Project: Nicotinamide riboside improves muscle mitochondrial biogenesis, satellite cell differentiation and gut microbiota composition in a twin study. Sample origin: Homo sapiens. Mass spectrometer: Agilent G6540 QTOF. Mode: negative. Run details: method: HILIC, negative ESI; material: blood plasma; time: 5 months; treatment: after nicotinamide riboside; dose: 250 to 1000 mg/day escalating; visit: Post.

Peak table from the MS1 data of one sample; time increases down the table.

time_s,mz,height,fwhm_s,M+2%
665,987.013,8.3e2,9,-
665,482.999,1.3e3,6,-
665,312.991,1.1e3,16,-
665,378.998,1.1e3,6,-
665,711.006,1.1e3,6,-
665,254.994,9.1e2,12,-
666,550.995,1.3e3,26,-
666,390.995,1.3e3,18,-
666,537.000,1.3e3,26,-
666,484.990,1.2e3,4,-
666,581.001,1.2e3,18,-
666,346.991,1.1e3,12,-
666,647.005,1.1e3,7,-
666,859.007,1.1e3,21,-
666,721.001,1.0e3,18,-
666,753.002,9.6e2,32,-
666,691.004,9.6e2,13,-
666,815.014,9.0e2,6,-
666,771.000,8.8e2,17,-
667,699.000,1.2e3,32,-
667,558.994,1.1e3,24,-
667,707.007,8.8e2,6,-
667,743.002,8.8e2,23,-
667,306.992,1.3e3,6,-
667,594.996,1.1e3,12,-
667,300.993,1.1e3,5,-
667,897.008,1.1e3,28,-
667,702.997,9.3e2,9,-
667,863.004,8.7e2,32,-
667,963.008,8.3e2,74,-
668,322.991,1.3e3,8,-
668,384.993,1.3e3,26,-
668,536.993,1.3e3,6,-
668,316.990,1.3e3,10,-
668,755.002,1.2e3,21,-
668,711.000,1.2e3,32,-
668,512.993,1.2e3,7,-
668,635.001,1.2e3,37,-
668,539.002,1.1e3,4,-
668,370.992,1.1e3,4,-
668,719.002,1.1e3,40,-
668,873.006,1.0e3,68,-
668,653.003,1.0e3,28,-
668,927.008,8.8e2,32,-
668,380.990,8.7e2,10,-
668,821.010,8.6e2,20,-
668,871.006,8.4e2,9,-
669,392.989,1.3e3,13,-
669,489.000,1.3e3,4,-
669,682.997,1.3e3,21,-
669,707.000,1.2e3,15,-
669,520.996,1.2e3,20,-
669,290.996,1.1e3,9,-
669,685.002,9.7e2,24,-
669,825.007,9.3e2,9,-
669,328.996,9.0e2,5,-
669,383.000,1.3e3,10,-
669,342.992,1.2e3,20,-
669,380.999,1.2e3,7,-
669,540.998,1.2e3,21,-
669,602.994,1.2e3,9,-
669,291.006,1.2e3,4,-
669,364.998,1.0e3,4,-
669,905.007,8.4e2,33,-
670,563.000,1.3e3,7,-
670,352.989,1.2e3,21,-
670,506.997,1.2e3,28,-
670,657.001,1.1e3,20,-
670,398.995,1.1e3,28,-
670,745.005,1.1e3,9,-
670,761.012,1.1e3,10,-
670,526.993,1.0e3,6,-
670,722.998,9.6e2,17,-
670,895.005,9.3e2,24,-
670,919.003,9.0e2,47,-
670,442.995,1.3e3,63,-
670,330.989,1.2e3,4,-
670,226.990,1.1e3,4,-
670,881.004,1.1e3,23,-
670,781.002,1.1e3,57,-
670,969.016,8.8e2,8,-
671,290.991,1.3e3,4,-
671,617.004,1.2e3,8,-
671,462.998,1.2e3,5,-
671,595.003,1.1e3,3,-
671,779.007,1.0e3,24,-
671,857.007,9.8e2,28,-
672,771.004,1.2e3,46,-
672,336.995,1.2e3,10,-
672,457.000,1.2e3,7,-
672,757.003,1.1e3,56,-
672,429.000,1.1e3,9,-
672,436.998,1.0e3,7,-
672,721.003,1.0e3,4,-
672,879.006,9.0e2,20,-
672,639.000,1.3e3,43,-
672,298.995,1.2e3,12,-
672,632.999,1.2e3,17,-
672,601.002,1.2e3,24,-
672,609.002,1.2e3,14,-
672,280.984,1.0e3,4,-
672,855.001,1.0e3,21,-
672,645.002,1.0e3,5,-
673,769.002,1.2e3,23,-
673,480.999,1.2e3,10,-
673,865.007,1.1e3,21,-
673,799.008,1.1e3,3,-
673,330.993,1.1e3,12,-
673,292.990,1.1e3,7,-
673,354.992,1.0e3,5,-
673,802.998,9.9e2,6,-
673,755.009,9.0e2,4,-
673,223.000,8.9e2,28,-
673,923.009,8.8e2,79,-
673,332.995,1.2e3,9,-
673,528.999,1.2e3,26,-
673,811.005,1.2e3,24,-
673,474.995,1.2e3,37,-
673,487.004,1.1e3,7,-
673,364.992,1.0e3,9,-
673,785.014,9.3e2,9,-
674,681.000,1.3e3,58,-
674,113.989,1.0e3,22,-
674,739.004,9.4e2,23,-
675,464.997,1.3e3,23,-
675,424.992,1.3e3,6,-
675,751.006,1.2e3,18,-
675,526.998,1.1e3,4,-
675,672.999,1.0e3,14,-
675,524.999,1.2e3,21,-
675,556.996,1.2e3,32,-
675,274.992,1.1e3,19,-
675,362.995,1.0e3,21,-
675,701.005,9.8e2,32,-
675,786.998,8.5e2,6,-
676,504.996,1.2e3,12,-
676,671.002,1.2e3,20,-
676,484.999,1.2e3,29,-
676,592.999,1.1e3,43,-
676,725.000,9.8e2,10,-
676,885.008,9.7e2,34,-
676,292.986,8.7e2,7,-
676,929.020,8.3e2,6,-
676,650.999,1.3e3,37,-
676,622.998,1.3e3,34,-
676,715.005,1.3e3,9,-
676,809.002,1.0e3,20,-
676,999.008,9.4e2,31,-
676,821.004,9.1e2,19,-
677,384.997,1.2e3,4,-
677,580.996,1.2e3,17,-
677,739.009,1.1e3,6,-
677,903.005,9.8e2,24,-
677,891.006,8.8e2,23,-
677,686.991,8.4e2,4,-
678,412.995,1.3e3,18,-
678,803.005,1.2e3,72,-
678,560.993,1.2e3,7,-
678,118.993,1.2e3,23,-
678,889.007,9.4e2,26,-
678,875.002,8.5e2,20,-
678,380.996,1.3e3,10,-
678,520.993,1.3e3,7,-
678,663.008,1.2e3,5,-
678,600.996,1.2e3,12,-
678,399.001,1.2e3,6,-
678,717.001,1.2e3,51,-
678,661.002,1.0e3,16,-
678,775.003,1.0e3,25,-
678,951.014,9.3e2,9,-
679,476.994,1.1e3,35,-
679,823.004,1.1e3,49,-
680,378.995,1.3e3,53,-
680,382.994,1.3e3,7,-
680,861.006,1.2e3,98,-
680,937.004,8.3e2,26,-
680,366.996,1.3e3,25,-
680,743.005,1.2e3,36,-
680,570.997,1.2e3,56,-
680,428.993,1.1e3,31,-
680,819.003,1.1e3,31,-
680,526.989,1.1e3,6,-
681,498.999,1.3e3,10,-
681,424.991,1.3e3,19,-
681,280.988,1.2e3,11,-
681,811.003,1.2e3,5,-
681,619.001,1.2e3,40,-
681,698.996,1.2e3,4,-
681,474.999,1.1e3,9,-
681,817.004,1.0e3,25,-
681,853.006,1.0e3,42,-
681,722.995,9.7e2,6,-
681,879.000,8.8e2,4,-
681,965.009,8.6e2,70,-
681,867.003,8.6e2,15,-
681,588.995,1.2e3,11,-
681,610.998,1.2e3,31,-
681,706.998,1.1e3,12,-
681,815.005,1.1e3,17,-
682,577.001,1.1e3,10,-
682,813.005,1.1e3,40,-
682,262.994,1.0e3,10,-
682,312.986,9.6e2,6,-
682,941.009,9.4e2,46,-
682,975.006,8.5e2,71,-
683,615.000,1.3e3,51,-
683,728.999,1.2e3,7,-
683,695.008,1.1e3,7,-
683,478.996,1.1e3,8,-
683,282.999,9.8e2,9,-
683,851.007,1.1e3,39,-
683,652.999,1.1e3,18,-
683,320.998,1.1e3,33,-
683,192.990,1.0e3,65,-
683,753.008,9.9e2,9,-
683,953.006,8.3e2,17,-
684,499.001,1.2e3,7,-
684,863.006,1.2e3,32,-
684,415.001,1.2e3,8,-
684,304.994,1.1e3,15,-
684,258.993,1.0e3,2,-
684,242.989,1.0e3,46,-
684,871.003,8.8e2,23,-
684,931.005,8.4e2,42,-
684,733.002,1.1e3,35,-
684,661.006,1.0e3,4,-
684,887.006,1.0e3,10,-
684,783.008,1.0e3,33,-
684,883.007,1.0e3,37,-
684,837.004,9.3e2,31,-
684,859.004,8.6e2,40,-
685,404.996,1.3e3,27,-
685,737.002,1.3e3,82,-
685,659.000,1.3e3,35,-
685,488.993,1.3e3,15,-
685,446.989,1.0e3,6,-
685,775.012,9.5e2,4,-
685,278.989,9.3e2,6,-
686,540.991,1.3e3,4,-
686,520.996,1.1e3,12,-
686,316.995,1.1e3,8,-
686,847.003,9.3e2,35,-
686,769.002,1.1e3,20,-
686,747.001,1.1e3,46,-
687,540.999,1.3e3,9,-
687,648.998,1.3e3,41,-
687,647.000,1.2e3,44,-
687,738.998,1.0e3,10,-
687,328.991,9.7e2,15,-
687,364.993,1.2e3,18,-
687,366.993,1.2e3,32,-
687,727.002,1.2e3,32,-
687,745.001,1.1e3,43,-
687,288.998,1.0e3,31,-
687,611.003,9.6e2,2,-
687,641.005,8.3e2,5,-
688,230.990,1.3e3,7,-
688,426.996,1.2e3,5,-
688,839.003,1.2e3,68,-
688,782.996,1.1e3,5,-
688,809.010,1.0e3,6,-
688,935.011,8.9e2,14,-
689,292.989,1.2e3,35,-
689,921.006,8.4e2,31,-
689,587.001,1.3e3,64,-
689,703.003,1.2e3,29,-
689,384.998,1.1e3,4,-
689,304.999,1.0e3,8,-
689,603.003,1.0e3,5,-
689,310.993,1.0e3,23,-
690,632.999,1.3e3,29,-
690,510.997,1.3e3,58,-
690,725.003,1.3e3,46,-
690,465.001,1.2e3,6,-
690,645.003,1.2e3,10,-
690,672.994,1.1e3,7,-
690,616.992,1.1e3,10,-
690,1025.003,8.3e2,21,-
691,413.000,1.1e3,4,-
691,849.007,1.0e3,27,-
691,843.004,9.3e2,13,-
691,852.998,9.0e2,6,-
691,671.000,1.3e3,45,-
691,775.002,1.2e3,53,-
691,236.982,1.1e3,9,-
691,909.014,1.1e3,5,-
691,827.013,1.0e3,14,-
691,1051.012,8.8e2,28,-
691,959.010,8.8e2,29,-
692,352.995,1.3e3,14,-
692,709.002,1.2e3,53,-
692,316.989,1.1e3,7,-
692,657.000,1.1e3,27,-
692,835.004,1.0e3,67,-
692,593.004,9.2e2,6,-
692,866.998,9.0e2,15,-
692,340.998,1.3e3,7,-
692,594.998,1.3e3,24,-
692,552.997,1.3e3,31,-
692,606.998,1.2e3,47,-
692,320.995,1.2e3,15,-
693,340.994,1.3e3,11,-
693,661.001,1.3e3,28,-
693,578.994,1.2e3,6,-
693,526.999,1.1e3,24,-
693,290.999,1.0e3,5,-
693,238.997,9.9e2,7,-
693,378.993,9.8e2,7,-
694,380.991,1.1e3,12,-
694,855.008,9.1e2,20,-
694,487.003,1.3e3,4,-
694,412.993,1.3e3,5,-
694,452.992,1.1e3,6,-
694,274.990,1.1e3,8,-
694,638.992,9.9e2,10,-
694,897.000,8.7e2,9,-
695,360.995,1.2e3,21,-
695,589.000,1.2e3,26,-
695,634.994,1.2e3,18,-
695,240.992,1.2e3,13,-
695,330.993,1.2e3,13,-
695,659.003,1.0e3,9,-
695,288.993,9.7e2,7,-
695,951.012,9.5e2,12,-
695,464.994,1.2e3,5,-
695,608.998,1.2e3,26,-
695,629.006,1.1e3,15,-
695,1041.017,9.7e2,9,-
695,945.005,8.9e2,21,-
696,511.005,1.2e3,4,-
697,569.002,1.3e3,6,-
697,475.001,1.2e3,5,-
697,306.999,1.1e3,13,-
697,336.988,1.1e3,6,-
697,266.993,1.0e3,12,-
697,759.012,1.0e3,5,-
697,1043.014,8.6e2,6,-
697,935.000,8.6e2,3,-
697,414.995,1.2e3,21,-
697,691.001,1.1e3,67,-
697,426.995,1.1e3,9,-
697,362.990,1.0e3,12,-
697,446.998,9.3e2,6,-
697,955.012,9.0e2,28,-
697,212.997,8.6e2,7,-
698,592.996,1.3e3,20,-
698,721.003,1.1e3,20,-
698,252.989,8.8e2,11,-
698,1037.011,8.5e2,24,-
698,704.999,1.2e3,54,-
698,755.004,1.2e3,48,-
698,416.998,1.2e3,10,-
698,600.996,1.1e3,11,-
698,867.008,1.1e3,12,-
698,304.994,1.1e3,4,-
698,497.003,9.6e2,6,-
698,282.999,9.3e2,11,-
698,772.993,8.6e2,4,-
699,450.987,1.3e3,3,-
699,280.986,1.2e3,22,-
699,576.998,1.2e3,19,-
699,524.999,1.2e3,18,-
699,286.989,1.1e3,9,-
699,871.009,9.2e2,13,-
699,1019.009,8.4e2,53,-
700,455.000,1.3e3,23,-
700,424.991,1.3e3,19,-
700,438.994,1.3e3,17,-
700,284.996,1.2e3,41,-
700,430.995,1.1e3,13,-
700,380.996,1.1e3,17,-
700,891.008,9.1e2,19,-
700,1035.006,8.7e2,17,-
700,983.007,8.5e2,40,-
700,817.009,8.5e2,6,-
700,346.992,1.2e3,12,-
700,298.996,1.2e3,22,-
700,331.000,1.1e3,6,-
700,889.002,1.0e3,29,-
700,841.007,9.1e2,23,-
700,847.012,8.9e2,8,-
700,1083.010,8.6e2,33,-
701,731.002,1.3e3,53,-
701,710.997,9.8e2,4,-
701,897.011,8.5e2,9,-
702,334.990,1.2e3,21,-
702,727.009,1.2e3,6,-
702,783.002,1.1e3,10,-
702,799.002,1.0e3,32,-
702,304.998,9.7e2,4,-
702,971.009,8.8e2,35,-
702,607.001,1.2e3,20,-
702,716.996,1.0e3,12,-
702,513.002,9.8e2,9,-
702,1027.006,8.9e2,20,-
702,238.996,8.8e2,3,-
703,312.992,1.1e3,11,-
703,384.998,1.1e3,5,-
703,521.001,1.1e3,9,-
703,176.998,9.1e2,10,-
